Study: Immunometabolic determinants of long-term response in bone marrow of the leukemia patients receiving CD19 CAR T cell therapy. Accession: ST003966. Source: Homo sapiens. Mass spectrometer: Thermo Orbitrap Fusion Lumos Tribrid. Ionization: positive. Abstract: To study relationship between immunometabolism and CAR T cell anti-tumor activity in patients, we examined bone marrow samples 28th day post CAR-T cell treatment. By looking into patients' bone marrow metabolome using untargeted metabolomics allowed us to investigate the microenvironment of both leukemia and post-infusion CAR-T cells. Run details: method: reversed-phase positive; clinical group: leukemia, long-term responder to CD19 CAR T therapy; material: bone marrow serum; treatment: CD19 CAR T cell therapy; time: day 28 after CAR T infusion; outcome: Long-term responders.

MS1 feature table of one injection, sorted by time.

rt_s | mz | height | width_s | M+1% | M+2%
662 | 497.2357 | 9.6e5 | 11 | - | -
662 | 478.3009 | 9.5e5 | 15 | - | -
662 | 399.1996 | 9.0e5 | 12 | - | -
662 | 493.3884 | 9.0e5 | 9 | - | -
662 | 439.1939 | 8.8e5 | 6 | - | -
662 | 378.2486 | 8.8e5 | 8 | - | -
662 | 325.1629 | 8.6e5 | 6 | - | -
662 | 365.1571 | 8.6e5 | 12 | - | -
662 | 386.2537 | 8.4e5 | 14 | - | -
662 | 467.2616 | 8.4e5 | 9 | - | -
662 | 381.1521 | 8.3e5 | 4 | - | -
662 | 490.2808 | 8.2e5 | 14 | - | -
662 | 123.1168 | 8.0e5 | 50 | - | -
662 | 320.2069 | 7.9e5 | 16 | - | -
662 | 346.1860 | 7.8e5 | 18 | - | -
662 | 369.1887 | 7.8e5 | 17 | - | -
662 | 534.3274 | 7.7e5 | 23 | - | -
662 | 392.2643 | 7.6e5 | 26 | - | -
662 | 458.2749 | 7.4e5 | 21 | - | -
662 | 512.2858 | 7.3e5 | 10 | - | -
662 | 430.2437 | 7.2e5 | 23 | - | -
662 | 732.5013 | 6.8e5 | 6 | - | -
662 | 376.1967 | 6.2e5 | 11 | - | -
662 | 453.2464 | 6.0e5 | 13 | - | -
663 | 509.3810 | 3.5e6 | 3 | 29 | -
663 | 344.2067 | 1.6e6 | 9 | - | -
663 | 295.1155 | 1.5e6 | 8 | - | -
663 | 879.6073 | 1.2e6 | 5 | - | -
663 | 184.0734 | 1.1e6 | 17 | - | -
663 | 467.2253 | 1.1e6 | 7 | - | -
663 | 395.1678 | 9.8e5 | 15 | - | -
663 | 745.5162 | 9.4e5 | 5 | - | -
663 | 481.2783 | 9.3e5 | 5 | - | -
663 | 421.2200 | 9.1e5 | 5 | - | -
663 | 455.3729 | 8.6e5 | 3 | - | -
663 | 794.5467 | 8.5e5 | 5 | - | -
663 | 291.2532 | 8.3e5 | 12 | - | -
663 | 351.1414 | 8.1e5 | 6 | - | -
663 | 495.2566 | 7.7e5 | 9 | - | -
663 | 451.2303 | 7.0e5 | 8 | - | -
